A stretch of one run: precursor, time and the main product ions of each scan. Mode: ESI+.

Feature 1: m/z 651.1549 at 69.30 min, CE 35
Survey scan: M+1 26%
271.1283:999
403.2493:26
433.0429:52
475.1765:29
519.1442:638
565.1046:55

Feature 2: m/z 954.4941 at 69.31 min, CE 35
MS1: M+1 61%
671.4288:65
703.5141:110
774.4354:74
792.4225:999
816.5053:32
900.3964:51
918.4142:53
936.5994:23

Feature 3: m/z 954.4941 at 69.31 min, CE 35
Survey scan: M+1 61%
654.5026:20
672.4719:81
703.6503:50
704.5001:102
774.5845:30
775.4785:111
792.4730:213
793.3658:999
817.4621:40
883.4310:23
901.5686:49
919.5287:72
937.3898:21

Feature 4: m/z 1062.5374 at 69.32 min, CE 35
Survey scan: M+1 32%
864.4305:80
881.8630:28
882.4669:35
918.1194:33
958.4336:32
1008.3081:36
1026.3143:461
1044.3409:999

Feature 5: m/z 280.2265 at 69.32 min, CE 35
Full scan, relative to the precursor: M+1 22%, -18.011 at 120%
165.0401:39
193.1234:39
193.8939:78
205.0471:37
206.1380:68
220.0941:36
222.2252:70
234.1691:60
235.8588:63
243.9538:60
249.1875:97
262.1638:999
263.9077:53
265.0930:306

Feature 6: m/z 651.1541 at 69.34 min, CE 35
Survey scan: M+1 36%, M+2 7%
271.0701:999
403.1681:23
433.0744:46
475.1266:26
519.1050:640
565.1147:59

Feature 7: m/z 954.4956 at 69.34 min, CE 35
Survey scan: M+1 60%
671.5618:23
672.4766:63
704.3689:119
775.3506:91
792.2571:170
793.3195:999
817.4316:30
901.4589:58
919.4818:61
937.4355:23

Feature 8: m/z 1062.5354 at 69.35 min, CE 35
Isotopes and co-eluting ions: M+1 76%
864.1658:58
901.4083:39
915.2213:32
1026.2634:426
1044.2661:999

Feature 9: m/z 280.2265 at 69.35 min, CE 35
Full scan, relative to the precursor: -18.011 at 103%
127.9186:43
152.0083:39
154.1744:45
193.8969:76
203.2117:274
205.9818:71
234.0920:42
235.0361:56
235.8226:91
244.0108:42
249.0932:86
262.1692:999
263.1337:46
264.9750:234

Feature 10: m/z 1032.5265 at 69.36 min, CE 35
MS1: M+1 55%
308.3105:73
309.0860:30
634.1968:24
683.0230:37
724.5997:44
731.0770:32
732.9910:51
736.6339:75
870.0095:24
871.5319:105
905.7037:47
997.3389:47
1015.1520:999
1015.8574:85

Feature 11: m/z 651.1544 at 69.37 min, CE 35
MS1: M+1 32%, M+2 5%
271.0017:999
433.1200:51
475.0881:29
519.0711:579
564.9886:50

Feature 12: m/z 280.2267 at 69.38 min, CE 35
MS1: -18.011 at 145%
193.9746:107
203.2393:558
205.9976:145
220.1661:140
221.1416:107
221.9573:110
232.0415:55
234.0031:94
236.1526:163
238.1666:86
244.1043:61
249.1802:116
262.0488:999
265.0419:582

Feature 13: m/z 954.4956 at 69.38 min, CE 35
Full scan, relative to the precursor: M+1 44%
672.4254:42
673.4042:66
703.4850:27
704.6637:70
705.4945:140
776.3837:93
792.4405:103
793.6913:447
794.4100:999
836.1426:27
884.5425:35
902.4581:74
920.4094:92
938.3318:28

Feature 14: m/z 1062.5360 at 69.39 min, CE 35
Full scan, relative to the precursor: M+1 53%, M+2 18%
412.2746:27
518.9037:33
540.0535:22
662.3627:28
803.4680:22
916.4180:22
973.0427:33
1017.3064:36
1027.3372:261
1031.3962:20
1045.3020:999

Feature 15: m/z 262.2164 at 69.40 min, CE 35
147.1607:42
203.1629:999
244.1821:60

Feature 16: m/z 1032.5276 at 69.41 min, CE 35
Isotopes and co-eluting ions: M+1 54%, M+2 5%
305.1499:36
308.1795:67
557.7109:52
634.3053:39
641.5345:52
697.4020:30
701.3490:41
778.3787:38
852.4565:38
853.1018:23
871.3400:97
934.8923:36
962.5640:29
1015.3137:999

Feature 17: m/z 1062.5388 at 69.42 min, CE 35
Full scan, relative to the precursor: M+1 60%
540.5819:64
549.5811:22
718.7273:45
864.0187:67
865.3517:87
882.2395:25
898.4907:37
900.4485:26
915.6349:38
976.0044:25
977.3844:25
1009.2820:29
1027.3159:439
1045.3459:999

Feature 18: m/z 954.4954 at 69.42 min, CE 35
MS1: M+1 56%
671.7348:34
672.7711:24
673.4909:49
703.3947:29
705.5453:171
775.1675:39
776.4233:114
792.6263:108
793.8322:668
794.5256:999
818.4272:48
867.2283:34
902.4197:64
920.3321:82

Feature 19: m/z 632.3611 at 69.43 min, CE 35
269.1828:24
417.4058:178
435.3660:999
536.9882:26
554.7335:43
566.2309:47
579.4235:774
588.4008:23
591.9265:34
596.4962:54
599.3388:59
613.3329:27
614.4150:65
615.6907:37

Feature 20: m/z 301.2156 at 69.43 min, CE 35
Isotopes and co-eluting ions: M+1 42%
109.0652:20
119.0463:33
123.0430:33
133.0215:59
151.0559:194
173.0977:73
175.1423:999
255.1163:20
265.1776:75
283.1687:146
286.0430:625
287.1275:89

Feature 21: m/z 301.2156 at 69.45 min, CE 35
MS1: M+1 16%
108.9942:22
119.1026:36
123.0620:44
133.0195:71
145.0589:24
151.0706:236
173.0470:92
175.1292:999
255.1517:41
265.2280:52
269.0657:23
283.1295:200
286.0820:661
287.1775:76

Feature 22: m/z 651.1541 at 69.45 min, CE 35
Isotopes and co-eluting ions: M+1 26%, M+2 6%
271.0330:999
272.1766:932
433.1216:24
434.1403:53
476.1299:87
502.1895:47
519.1998:344
520.1745:986
565.3229:25
566.1394:83
608.0943:29
633.9877:113

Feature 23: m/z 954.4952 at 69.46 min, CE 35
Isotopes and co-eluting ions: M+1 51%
671.5535:36
672.7382:36
673.4592:47
687.4142:35
705.3177:115
758.8863:22
776.3904:101
792.5738:93
793.5468:320
794.3812:999
818.6165:34
902.4246:58
920.3655:74
938.5168:25

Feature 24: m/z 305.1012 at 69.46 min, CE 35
202.9540:999
287.0765:21

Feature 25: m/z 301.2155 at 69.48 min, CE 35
119.1538:31
123.0034:36
132.9879:52
151.0421:193
173.1197:73
175.0632:999
255.3073:21
265.2614:74
283.1176:175
286.0641:520
287.1584:73

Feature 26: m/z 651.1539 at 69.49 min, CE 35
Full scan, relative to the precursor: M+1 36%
271.0682:999
272.1321:762
345.2564:21
433.2559:34
434.1215:55
476.2448:29
519.0853:167
520.1809:912
565.4610:41
566.1689:72
634.2173:24

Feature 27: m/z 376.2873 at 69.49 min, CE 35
192.9180:152
220.1245:141
220.8764:164
241.1908:159
272.0486:155
277.2296:142
285.0772:246
317.9670:159
327.2689:274
330.2111:746
341.2687:424
345.4180:277
358.2868:999
359.1731:312

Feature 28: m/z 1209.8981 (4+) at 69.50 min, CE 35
410.1743:180
765.7392:284
1054.1953:331
1261.8848:278
1263.5460:153
1356.0325:230
1394.1471:234
1426.7076:185
1427.4797:482
1451.7157:497
1459.9420:295
1470.2904:902
1476.2946:999
1528.5955:188

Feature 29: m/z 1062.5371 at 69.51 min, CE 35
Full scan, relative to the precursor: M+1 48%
308.8645:54
634.6212:45
649.8491:164
678.7413:38
739.2954:52
769.3644:50
785.1717:36
865.4800:50
883.3937:91
965.2859:41
971.3544:72
1009.4312:122
1027.2059:865
1045.1550:999

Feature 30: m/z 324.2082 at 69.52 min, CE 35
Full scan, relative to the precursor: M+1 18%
151.1022:87
212.1398:24
268.1675:999
278.1819:163
306.1575:108

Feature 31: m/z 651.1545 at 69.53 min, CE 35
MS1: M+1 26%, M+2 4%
271.0805:903
272.1743:945
433.1191:36
433.9565:47
519.1042:237
520.2023:999
565.3565:30
566.2454:52
634.1638:33

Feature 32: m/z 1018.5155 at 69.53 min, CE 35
307.9882:520
463.4075:116
531.2390:122
692.4398:61
709.4907:116
727.1660:64
781.2938:108
838.3745:264
856.3530:999
889.3679:188
943.2925:120
970.9313:56
982.4824:85
1000.2927:447

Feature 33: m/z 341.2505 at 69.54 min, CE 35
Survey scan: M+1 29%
120.8981:22
134.9521:38
149.0946:24
247.2783:32
283.1682:25
305.2288:25
313.2518:21
323.3025:999

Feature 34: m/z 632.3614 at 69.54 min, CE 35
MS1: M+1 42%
399.2099:28
417.2169:156
435.3243:713
543.4960:21
579.2527:999
586.3817:20
588.8667:33
596.8755:65
597.7652:34
598.4866:32
599.4346:47
600.2951:43
614.2918:104

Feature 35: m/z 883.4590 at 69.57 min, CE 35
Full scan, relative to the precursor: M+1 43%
600.3596:25
632.4252:246
703.3218:72
721.3076:999
745.3177:24
763.4028:36
794.1888:35
829.4512:42
847.4295:47

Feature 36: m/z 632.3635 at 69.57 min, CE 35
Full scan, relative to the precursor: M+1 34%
325.2111:32
389.4268:23
417.3212:266
435.3824:913
544.2819:38
579.2850:999
587.8645:33
589.0053:27
596.0721:21
597.1370:68
598.0412:27
599.3422:55
607.8981:20
614.1128:35

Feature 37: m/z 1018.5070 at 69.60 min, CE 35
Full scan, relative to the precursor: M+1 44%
308.1411:258
421.0901:71
463.3045:132
531.3672:186
571.3118:71
647.3180:52
665.2170:77
709.3805:120
727.2347:118
838.3577:393
856.2876:999
889.3915:141
982.4596:111
1000.2986:530

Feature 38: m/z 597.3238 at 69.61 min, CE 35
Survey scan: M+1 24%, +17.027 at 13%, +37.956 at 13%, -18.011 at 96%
251.2808:154
293.0526:153
352.3387:160
389.0934:381
432.9580:955
442.2690:205
464.9496:208
484.0194:270
507.3187:173
515.8908:136
539.3395:160
553.0610:619
579.3093:999
588.3501:155

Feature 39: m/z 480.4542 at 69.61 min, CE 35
212.2515:39
357.2420:52
364.4457:43
381.0756:41
393.3359:38
410.2620:40
420.8696:77
423.3669:58
438.9449:42
444.8782:43
446.5461:39
448.8118:81
462.3331:298
463.2447:999

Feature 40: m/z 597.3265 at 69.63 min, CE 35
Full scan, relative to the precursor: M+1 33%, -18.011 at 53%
302.9554:175
351.2875:162
385.2972:209
433.0587:856
435.2394:185
506.8763:179
515.6945:248
523.4829:192
525.0024:139
537.3242:174
551.3833:144
553.2068:999
562.2297:144
579.2564:970

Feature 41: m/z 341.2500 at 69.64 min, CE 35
121.0808:27
135.0899:47
146.9106:26
149.0909:20
160.9269:28
247.1928:54
283.2106:42
299.1155:29
305.1774:49
313.1714:22
323.1742:999

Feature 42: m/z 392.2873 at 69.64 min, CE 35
148.9547:999
150.0036:537
166.9959:397
231.1698:107
246.1606:67
270.9464:54
279.0079:115
279.8859:177
331.7479:56
348.1131:95
361.2719:99
361.9749:57
374.2552:622
375.1864:93

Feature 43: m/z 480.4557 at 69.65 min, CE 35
218.0569:50
280.2782:63
348.1757:40
357.2318:58
363.0636:47
392.4532:44
393.1003:61
397.2030:92
404.8359:78
420.3681:80
423.3400:131
434.1412:44
462.3083:301
463.1971:999

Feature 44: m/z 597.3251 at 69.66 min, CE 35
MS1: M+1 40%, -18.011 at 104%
303.0768:160
325.3245:219
405.3097:221
433.1204:666
434.2282:435
435.2307:205
439.2684:164
465.1306:251
477.2597:158
537.4914:425
551.3324:171
553.1457:732
567.3730:159
579.2230:999

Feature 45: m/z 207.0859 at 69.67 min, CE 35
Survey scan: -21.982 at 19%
68.9146:60
89.0131:275
110.9138:101
128.9446:301
132.9588:472
145.0919:334
146.9097:241
151.0652:958
161.0643:60
165.0636:72
176.0367:185
177.0717:90
179.1117:81
188.9863:999

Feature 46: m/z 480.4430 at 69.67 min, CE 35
262.9102:33
294.1871:45
319.3596:57
320.1168:41
350.3906:37
387.3950:36
420.3057:37
423.3076:163
435.9160:35
444.1693:57
445.3324:34
462.3914:315
463.0848:999
470.6635:49

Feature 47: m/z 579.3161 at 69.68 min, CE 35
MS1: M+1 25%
267.2116:263
275.1150:176
311.2000:266
321.1926:170
339.2368:330
367.3005:539
395.1418:210
435.4039:342
451.2825:168
505.3615:241
525.4576:225
543.3419:392
560.7712:179
561.4337:999

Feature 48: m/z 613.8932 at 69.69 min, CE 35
317.2066:414
381.1878:226
415.9977:200
451.8079:194
466.3763:211
472.3295:214
481.3813:297
537.2015:202
539.6226:173
546.2547:229
553.1602:419
569.2520:372
595.2748:999
596.1913:270

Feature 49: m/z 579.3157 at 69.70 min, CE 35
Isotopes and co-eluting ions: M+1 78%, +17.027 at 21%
241.0176:127
311.2805:135
321.3439:122
339.1502:167
367.1854:277
395.2052:193
417.2390:142
433.1921:177
435.3851:468
451.1396:107
505.1301:142
525.2287:180
543.3105:340
561.2319:999

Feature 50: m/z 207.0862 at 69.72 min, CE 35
68.8871:67
88.9667:267
111.0120:123
128.9715:292
133.0657:423
144.9693:306
147.0742:236
150.9867:905
165.0071:51
176.0696:146
177.1134:115
179.0578:66
189.0619:999
192.0872:55

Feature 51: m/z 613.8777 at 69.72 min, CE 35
181.0865:222
355.1682:246
365.2736:346
407.2175:272
451.2962:310
455.4207:340
526.3265:234
528.0914:496
533.0434:234
539.5380:334
581.4235:236
595.2347:999
596.2965:373
597.8550:295

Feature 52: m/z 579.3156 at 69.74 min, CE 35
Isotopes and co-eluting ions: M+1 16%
267.0527:285
275.1079:276
285.1896:132
311.2637:202
321.3715:155
339.1362:328
349.1907:120
367.2234:251
395.3248:391
435.3164:452
451.2767:289
525.4217:166
543.3195:448
561.3615:999

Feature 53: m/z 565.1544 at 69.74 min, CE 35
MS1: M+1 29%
271.0484:999
403.1207:34
433.0992:426
546.8438:35

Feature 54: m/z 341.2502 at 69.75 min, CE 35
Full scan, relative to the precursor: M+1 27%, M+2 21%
121.0142:31
135.0293:21
247.1834:37
283.2318:53
299.2853:77
300.2250:23
305.2122:49
323.2613:999

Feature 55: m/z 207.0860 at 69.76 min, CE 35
88.9140:158
110.9187:65
128.9579:270
133.0164:462
145.0312:257
146.9378:266
151.0684:870
161.1207:43
165.0524:54
176.1146:174
177.1099:62
179.0541:94
189.0476:999
191.9938:53

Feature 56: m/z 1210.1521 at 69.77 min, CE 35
455.1413:98
756.0706:231
849.5300:80
883.8102:79
902.6891:92
977.0769:124
1030.3606:168
1047.3523:999
1055.2778:200
1098.6891:105
1103.9978:470
1125.6179:386
1147.6912:151
1179.4889:228

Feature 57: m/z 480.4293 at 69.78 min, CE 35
231.1324:34
243.1995:28
284.9727:28
298.2927:25
303.1007:37
357.3441:71
367.1409:36
388.9029:41
401.3867:26
408.7969:29
423.2306:182
438.8853:34
462.4789:386
463.3139:999

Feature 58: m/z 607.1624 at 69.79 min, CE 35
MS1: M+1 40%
269.2083:26
271.0992:999
313.2939:30
339.2324:37
395.1736:58
405.1995:22
463.4197:40
475.0734:635
477.2140:28
533.2527:23
547.4083:24
571.5872:30
588.3121:42
589.2924:63

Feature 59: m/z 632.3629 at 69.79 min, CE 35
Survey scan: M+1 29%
269.1390:48
311.0614:48
333.4045:44
417.4371:102
418.3647:181
435.3485:215
436.3228:758
449.3310:44
562.3445:47
579.7762:107
580.4397:999
597.6345:67
611.0652:52
615.3644:152

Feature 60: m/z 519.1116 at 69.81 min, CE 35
271.0381:999
433.0818:229
475.1995:37
501.2169:36

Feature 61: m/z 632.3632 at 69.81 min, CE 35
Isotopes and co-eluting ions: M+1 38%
297.1223:41
311.1407:45
322.3857:23
417.4642:48
418.4183:82
436.2877:552
449.1511:28
487.2357:34
573.3688:26
580.3388:999
597.7213:69
600.4141:37
615.4828:106
621.5581:40

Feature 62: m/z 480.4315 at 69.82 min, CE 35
259.2297:41
309.3308:35
320.3990:30
351.9550:22
375.0771:25
391.1524:73
409.3662:25
421.2861:26
423.1719:89
444.0896:25
452.1781:20
453.3372:21
462.2400:251
463.1518:999

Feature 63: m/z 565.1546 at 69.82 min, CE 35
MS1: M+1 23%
271.0383:999
403.2006:48
433.0493:459
547.2269:22

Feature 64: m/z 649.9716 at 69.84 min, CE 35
271.0857:475
272.1024:162
312.1841:158
401.3863:144
409.2953:144
447.4357:144
519.3094:141
538.4761:163
573.5951:118
578.1101:264
589.9002:243
618.5054:146
631.2128:999
632.3947:350

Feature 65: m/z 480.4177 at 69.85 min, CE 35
188.1246:32
259.1487:22
303.1241:36
313.2529:24
338.2766:37
380.4656:34
423.2091:111
436.6898:26
452.2698:22
462.8799:999

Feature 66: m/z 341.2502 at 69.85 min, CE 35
108.9449:39
121.0990:38
149.0947:29
161.1020:21
187.0617:21
212.8733:24
229.1233:24
247.2413:51
272.2172:45
283.2515:40
299.1612:233
300.3122:71
305.0818:49
323.2322:999

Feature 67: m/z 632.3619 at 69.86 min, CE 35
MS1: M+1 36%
287.0726:44
373.3880:43
383.1738:46
391.0139:71
401.1771:39
417.3918:59
418.2969:59
435.2407:73
436.4014:770
527.5410:58
580.2078:999
597.2386:73
598.1368:81
615.3087:69

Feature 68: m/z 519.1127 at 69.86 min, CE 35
271.1496:999
433.0461:237
475.1542:41
501.3030:37

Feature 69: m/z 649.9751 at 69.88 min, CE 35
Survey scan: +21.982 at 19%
271.0773:999
352.3724:169
354.8031:270
378.3700:174
391.1649:166
419.4256:165
454.2457:173
475.2165:169
549.0225:165
565.4151:209
589.3898:282
605.6949:276
631.1857:492
632.2664:435

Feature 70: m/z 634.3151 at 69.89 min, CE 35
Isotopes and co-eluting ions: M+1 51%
209.0067:106
223.1648:91
263.0530:68
295.0829:85
313.1637:221
359.2421:696
385.1709:148
402.2623:298
437.3445:96
488.2111:260
505.1711:999
559.3120:135
581.4747:117
616.4316:101

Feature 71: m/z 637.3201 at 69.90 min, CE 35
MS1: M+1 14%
301.0666:102
425.1967:999
426.1473:27
453.3600:545
454.3405:21
505.2166:35
619.4754:26

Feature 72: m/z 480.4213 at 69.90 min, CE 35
225.1868:54
281.1247:54
298.1827:38
312.3534:40
327.9457:42
337.2841:44
360.2433:47
387.9494:56
421.4383:53
423.1949:174
434.3724:41
445.1379:41
462.4695:540
463.2183:999

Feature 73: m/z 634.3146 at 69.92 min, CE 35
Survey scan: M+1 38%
209.1282:117
238.0851:107
295.0629:130
313.0972:333
327.2789:66
359.2084:761
385.2336:204
402.2017:247
413.2424:66
488.3088:196
505.1616:999
559.3533:154
616.3464:123
617.2387:58

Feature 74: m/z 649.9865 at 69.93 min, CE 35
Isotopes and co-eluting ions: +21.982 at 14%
271.0624:999
343.4180:197
475.8809:175
502.4891:483
504.4031:159
523.6207:228
578.1380:362
589.4344:237
591.6904:181
605.6443:246
615.1876:500
621.1611:235
631.2981:806
632.2718:434

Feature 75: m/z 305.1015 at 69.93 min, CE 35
203.0119:999
287.0551:29

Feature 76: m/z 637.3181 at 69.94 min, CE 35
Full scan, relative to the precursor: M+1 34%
301.0377:66
425.2684:999
453.2137:537
454.2184:27
475.4005:21
505.0372:36
619.3524:26

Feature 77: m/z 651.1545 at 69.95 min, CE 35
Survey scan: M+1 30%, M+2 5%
271.0310:999
403.1772:20
433.1088:53
475.1052:37
519.0900:571
565.0237:47

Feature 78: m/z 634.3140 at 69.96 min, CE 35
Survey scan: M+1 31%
209.0712:119
210.0172:173
238.0999:113
271.1229:143
313.1569:172
314.1920:130
359.1841:362
360.2354:624
386.1528:112
403.3084:138
489.3598:148
505.3005:209
506.1837:999
560.2329:212

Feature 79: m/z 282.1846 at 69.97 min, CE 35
154.0180:125
154.9933:200
168.0534:134
170.0681:231
172.1365:90
182.1362:270
183.0982:225
184.0859:79
196.0763:77
197.0475:148
211.1736:68
212.0875:77
254.1456:999
264.3310:105

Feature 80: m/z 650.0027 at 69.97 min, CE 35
271.0952:931
313.3007:139
339.1266:149
477.3335:204
521.1973:207
537.4842:163
573.5641:156
587.3795:164
588.7964:200
604.2261:153
614.4296:181
616.0534:303
631.2870:999
632.0800:410

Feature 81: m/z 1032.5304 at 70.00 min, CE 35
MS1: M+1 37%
307.9906:50
687.9110:28
829.3904:24
852.4396:30
870.3401:39
885.3002:37
996.5664:40
1014.2054:999

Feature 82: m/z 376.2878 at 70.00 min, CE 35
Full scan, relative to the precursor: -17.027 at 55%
108.8844:151
179.1457:240
182.2099:203
252.3096:182
255.9598:160
280.9346:277
298.9815:283
329.9473:151
331.1565:144
335.2757:156
341.2662:530
344.2042:296
358.0085:999
359.0280:876

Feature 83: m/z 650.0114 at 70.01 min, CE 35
271.1903:999
272.2919:397
308.1844:281
467.3578:317
474.4274:342
502.2806:629
503.4395:296
519.3070:378
541.8391:312
563.0521:294
613.3342:451
617.5279:377
631.5018:789
632.4485:369

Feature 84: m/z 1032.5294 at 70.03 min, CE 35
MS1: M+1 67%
308.0984:66
545.2989:22
673.5481:21
705.5740:42
741.0126:22
869.2433:21
988.3102:42
996.7979:40
1014.3960:999

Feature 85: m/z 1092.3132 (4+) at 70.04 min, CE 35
1010.8792:250
1022.2756:385
1059.0494:999
1072.2263:189
1074.5757:220
1105.4713:217
1143.0925:224
1143.7644:318
1192.4116:216
1313.6384:611
1337.0396:192
1362.5292:859
1392.5160:384
1411.5304:647

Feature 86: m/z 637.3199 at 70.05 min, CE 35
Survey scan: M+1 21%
301.1140:115
425.1886:999
426.0955:32
453.2394:526
475.2921:32
505.1870:50
508.4597:26
619.3107:27

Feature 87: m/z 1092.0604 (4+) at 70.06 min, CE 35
865.4741:132
1051.5447:161
1058.9397:999
1138.1042:110
1143.0645:216
1191.8479:599
1220.9750:268
1301.9209:151
1362.3441:836
1392.7489:425
1405.6681:184
1411.5038:200
1572.1632:110
1970.1962:144

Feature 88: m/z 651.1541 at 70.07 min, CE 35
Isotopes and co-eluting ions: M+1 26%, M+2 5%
271.0732:999
272.1299:919
404.2977:29
433.0885:35
434.1563:92
476.2106:70
519.2060:377
520.1318:869
562.1648:20
566.0982:170
633.2536:27
634.2822:72

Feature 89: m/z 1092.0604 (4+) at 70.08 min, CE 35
1022.0369:390
1048.6753:165
1058.8208:999
1059.8674:210
1105.0604:207
1142.8633:735
1192.1406:769
1221.3118:496
1301.6145:190
1313.9189:519
1362.5358:529
1392.9413:570
1411.6543:298
1657.6530:169

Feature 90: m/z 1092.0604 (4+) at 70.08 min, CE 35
668.7582:457
865.3937:276
914.7054:225
929.5354:232
1010.4945:408
1058.6550:607
1059.3401:508
1063.7417:296
1105.1511:445
1300.2905:346
1313.3599:401
1336.1959:259
1362.3706:999
1410.8759:478

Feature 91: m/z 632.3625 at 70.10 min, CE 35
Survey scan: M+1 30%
204.0535:20
295.1771:89
349.2021:21
356.2446:23
382.3135:166
384.2615:75
400.3623:21
417.2433:232
435.3135:999
485.2303:157
557.3129:29
579.3959:986
596.9348:68
614.2167:47

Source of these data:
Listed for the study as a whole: Petroselinum crispum, blank sample
MS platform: LTQ-FT (Thermo Fisher Scientific)
This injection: tissue: shoot; treatment: greenhouse grown; cultivar: Paramount
Dataset: LC-MS analysis of parsley
Accession: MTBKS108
